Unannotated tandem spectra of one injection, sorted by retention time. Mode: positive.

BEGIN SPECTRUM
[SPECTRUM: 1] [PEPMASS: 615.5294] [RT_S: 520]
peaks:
peak 85.0655 35, peak 95.0876 43, peak 118.0873 40, peak 121.0301 43, peak 153.1288 36, peak 160.0341 41, peak 189.1211 45, peak 200.0971 46
peak 214.0669 37, peak 229.9160 57, peak 239.1219 44, peak 247.2412 47, peak 249.9884 45, peak 262.2527 38, peak 298.2917 39, peak 311.2856 54
peak 323.2184 35, peak 352.1573 43, peak 431.4021 36, peak 613.4885 51, peak 613.5396 51, peak 615.5344 1000
END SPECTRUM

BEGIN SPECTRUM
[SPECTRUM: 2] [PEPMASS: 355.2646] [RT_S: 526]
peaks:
peak 91.0585 105, peak 94.0800 129, peak 96.0954 107, peak 119.0881 143, peak 121.1080 81, peak 124.9786 81, peak 133.1027 216, peak 145.1015 238
peak 147.1144 125, peak 159.1176 105, peak 161.1305 101, peak 167.0311 97, peak 167.0816 81, peak 169.1070 85, peak 183.1730 79, peak 187.1456 85
peak 193.1084 91, peak 227.1816 137, peak 261.1819 206, peak 286.9409 83, peak 313.2295 99, peak 355.2679 1000
END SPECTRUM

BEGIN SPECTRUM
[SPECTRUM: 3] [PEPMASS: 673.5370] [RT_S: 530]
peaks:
peak 81.0319 94, peak 108.0858 202, peak 117.0910 129, peak 133.0997 79, peak 137.1095 74, peak 145.1047 69, peak 175.1130 103, peak 175.1341 94
peak 183.1162 58, peak 185.1331 73, peak 213.1660 81, peak 215.1477 67, peak 233.1774 92, peak 239.1812 79, peak 245.1533 56, peak 254.2009 67
peak 355.2640 1000, peak 356.2699 194, peak 357.2661 73, peak 365.1407 81, peak 373.2719 256, peak 671.4815 76
END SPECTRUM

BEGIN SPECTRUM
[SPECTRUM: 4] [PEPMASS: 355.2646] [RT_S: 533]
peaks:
peak 115.9645 233, peak 116.9812 107, peak 123.0811 126, peak 127.0764 110, peak 141.0893 129, peak 142.0773 123, peak 145.0990 129, peak 147.1178 157
peak 153.0879 116, peak 171.1142 135, peak 182.9397 113, peak 185.1319 110, peak 199.0206 129, peak 200.1447 107, peak 221.1177 135, peak 228.0605 126
peak 228.1854 129, peak 299.1811 135, peak 337.2541 286, peak 338.2472 110, peak 353.2650 113, peak 355.2606 1000
END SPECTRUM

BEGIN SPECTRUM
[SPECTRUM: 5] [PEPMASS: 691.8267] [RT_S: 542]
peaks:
peak 81.0307 409, peak 87.0445 116, peak 99.0792 254, peak 108.0850 397, peak 115.0745 156, peak 117.0903 1000, peak 118.0929 116, peak 137.1064 267
peak 157.1218 385, peak 166.1325 210, peak 175.1329 450, peak 177.1204 183, peak 206.1426 121, peak 215.1497 298, peak 232.1617 150, peak 233.1760 234
peak 244.1640 124, peak 291.2187 159, peak 389.2517 193, peak 447.2914 153, peak 621.4136 122, peak 689.6149 134
END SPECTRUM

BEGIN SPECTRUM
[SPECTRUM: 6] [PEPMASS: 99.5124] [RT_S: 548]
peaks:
peak 78.9991 234, peak 88.0035 179, peak 97.0096 1000, peak 98.0035 61
END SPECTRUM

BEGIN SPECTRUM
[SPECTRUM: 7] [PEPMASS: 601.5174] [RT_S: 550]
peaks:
peak 83.0877 49, peak 83.9214 32, peak 87.0411 27, peak 89.0646 31, peak 97.0665 30, peak 113.1360 35, peak 123.0838 26, peak 133.0992 26
peak 137.1337 57, peak 140.1160 29, peak 155.0783 52, peak 159.0331 28, peak 171.1168 29, peak 177.1649 36, peak 190.1743 26, peak 271.1619 26
peak 297.2796 64, peak 298.2863 26, peak 304.2409 32, peak 311.2942 37, peak 588.6071 58, peak 601.5186 1000
END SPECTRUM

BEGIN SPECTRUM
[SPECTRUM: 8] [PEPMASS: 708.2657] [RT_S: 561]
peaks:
peak 81.0302 106, peak 81.0710 105, peak 117.0896 284, peak 166.1271 158, peak 175.1109 103, peak 175.1336 205, peak 227.2012 460, peak 299.0253 177
peak 333.0349 254, peak 335.0283 131, peak 365.1383 336, peak 383.0857 198, peak 385.0822 158, peak 651.2043 386, peak 667.2401 1000, peak 668.2448 294
peak 669.2415 283, peak 670.2396 181, peak 671.2185 124, peak 706.1442 168, peak 706.4817 305, peak 708.2627 312
END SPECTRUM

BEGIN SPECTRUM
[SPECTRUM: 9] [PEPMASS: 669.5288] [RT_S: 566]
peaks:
peak 95.0918 38, peak 133.0880 35, peak 189.1651 35, peak 225.0414 53, peak 254.2875 69, peak 264.2741 45, peak 266.2823 35, peak 284.2954 43
peak 299.0639 43, peak 329.1623 35, peak 356.0811 56, peak 359.0280 47, peak 371.0949 68, peak 387.2473 39, peak 430.0905 41, peak 575.4914 36
peak 650.6454 128, peak 651.6562 58, peak 652.6502 50, peak 666.5754 48, peak 667.3813 34, peak 669.5336 1000
END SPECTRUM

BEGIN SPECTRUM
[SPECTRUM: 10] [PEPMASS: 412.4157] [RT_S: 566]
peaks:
peak 83.0863 219, peak 101.0614 136, peak 103.0427 142, peak 121.0633 207, peak 123.0440 231, peak 138.0600 139, peak 174.9984 127, peak 177.1684 139
peak 198.1978 164, peak 201.1665 204, peak 205.1959 133, peak 240.2116 120, peak 261.1350 123, peak 339.3806 133, peak 352.7795 142, peak 366.7734 164
peak 377.3844 139, peak 387.8759 142, peak 394.3935 157, peak 395.4055 151, peak 410.4424 161, peak 412.4183 1000
END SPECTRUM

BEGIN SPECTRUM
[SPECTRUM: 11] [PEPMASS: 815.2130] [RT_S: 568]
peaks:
peak 117.0922 131, peak 149.0429 353, peak 167.0560 331, peak 207.0298 189, peak 225.0437 367, peak 239.0964 485, peak 240.1003 130, peak 264.2679 300
peak 267.0013 163, peak 283.0327 185, peak 285.0079 173, peak 299.0644 1000, peak 300.0599 232, peak 301.0511 140, peak 344.9771 212, peak 355.0704 936
peak 356.0709 209, peak 357.0703 245, peak 359.0296 211, peak 373.0830 178, peak 503.1165 130, peak 813.6597 207
END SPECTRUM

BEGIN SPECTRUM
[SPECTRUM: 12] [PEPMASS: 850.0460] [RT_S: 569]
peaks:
peak 81.0697 43, peak 83.0843 60, peak 117.0905 64, peak 121.1051 57, peak 135.1180 54, peak 210.9153 47, peak 245.9361 65, peak 246.9198 55
peak 248.9180 43, peak 283.2635 110, peak 284.2691 74, peak 299.9336 43, peak 355.0683 46, peak 445.1266 51, peak 529.5052 45, peak 563.9692 48
peak 565.4408 45, peak 583.9824 50, peak 675.9752 75, peak 808.0002 1000, peak 808.9913 148, peak 850.0493 79
END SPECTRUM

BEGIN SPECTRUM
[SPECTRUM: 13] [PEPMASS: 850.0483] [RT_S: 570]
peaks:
peak 101.0656 40, peak 109.1033 41, peak 175.9856 46, peak 212.9192 41, peak 227.9254 76, peak 228.9106 70, peak 245.9390 77, peak 248.9153 90
peak 265.2525 65, peak 266.2550 46, peak 283.2658 117, peak 355.0677 46, peak 371.1017 69, peak 529.4972 43, peak 655.9877 50, peak 675.9771 54
peak 807.9977 1000, peak 809.0029 163, peak 850.0489 76
END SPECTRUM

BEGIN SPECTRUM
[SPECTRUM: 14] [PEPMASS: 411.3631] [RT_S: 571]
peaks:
peak 81.0687 99, peak 83.0836 51, peak 93.0695 78, peak 97.1008 90, peak 107.0853 67, peak 109.0628 51, peak 115.0538 75, peak 123.0753 45
peak 133.0968 54, peak 135.1149 90, peak 137.1323 86, peak 145.1014 58, peak 161.0953 133, peak 161.1415 47, peak 163.1152 60, peak 163.1501 72
peak 175.1068 44, peak 185.1674 57, peak 191.1781 51, peak 209.0823 58, peak 409.2130 63, peak 411.3653 1000
END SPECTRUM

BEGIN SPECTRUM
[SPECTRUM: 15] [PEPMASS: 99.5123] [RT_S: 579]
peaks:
peak 78.9990 83, peak 79.9907 58, peak 88.0038 318, peak 88.0865 47, peak 89.0037 93, peak 97.0094 1000, peak 98.0075 200
END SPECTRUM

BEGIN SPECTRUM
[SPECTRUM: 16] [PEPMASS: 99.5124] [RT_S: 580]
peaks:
peak 82.6199 94, peak 85.1471 40, peak 88.0033 418, peak 97.0100 1000
END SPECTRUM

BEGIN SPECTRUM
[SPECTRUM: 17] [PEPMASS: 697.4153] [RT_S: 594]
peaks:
peak 86.0493 31, peak 86.0962 44, peak 95.0847 46, peak 104.0742 30, peak 118.0645 33, peak 132.1029 297, peak 177.1686 26, peak 183.0630 28
peak 209.0157 30, peak 248.0334 25, peak 277.2285 32, peak 310.2909 36, peak 311.2946 57, peak 312.3127 45, peak 512.4441 27, peak 535.3657 26
peak 679.7775 34, peak 693.4708 27, peak 694.6085 93, peak 695.4807 43, peak 695.5967 53, peak 697.4119 1000
END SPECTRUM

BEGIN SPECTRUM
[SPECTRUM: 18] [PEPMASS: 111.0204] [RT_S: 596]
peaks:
peak 78.9991 162, peak 88.0035 622, peak 89.0017 89, peak 97.0094 1000, peak 98.0055 112, peak 106.0145 770, peak 107.0120 96
END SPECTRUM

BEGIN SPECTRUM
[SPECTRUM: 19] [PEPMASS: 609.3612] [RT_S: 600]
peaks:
peak 83.0865 68, peak 85.1014 41, peak 93.0707 61, peak 115.9752 34, peak 118.9710 39, peak 135.1190 41, peak 195.1774 66, peak 247.2381 100
peak 248.2402 44, peak 256.0826 35, peak 265.2511 198, peak 293.2909 36, peak 305.2491 45, peak 311.2936 633, peak 312.2999 66, peak 329.2094 35
peak 333.2838 47, peak 337.1071 39, peak 483.0291 36, peak 606.5240 55, peak 607.4495 39, peak 609.3619 1000
END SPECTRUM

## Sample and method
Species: Homo sapiens
MS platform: maXis
Study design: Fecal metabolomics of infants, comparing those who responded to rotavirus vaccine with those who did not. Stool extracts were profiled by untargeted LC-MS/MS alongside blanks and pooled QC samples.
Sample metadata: cesarean delivery: No; extract: 90% ethanol; material: stool; clinical group: rotavirus vaccine responder; treatment: antibiotic use: <1 month
Project: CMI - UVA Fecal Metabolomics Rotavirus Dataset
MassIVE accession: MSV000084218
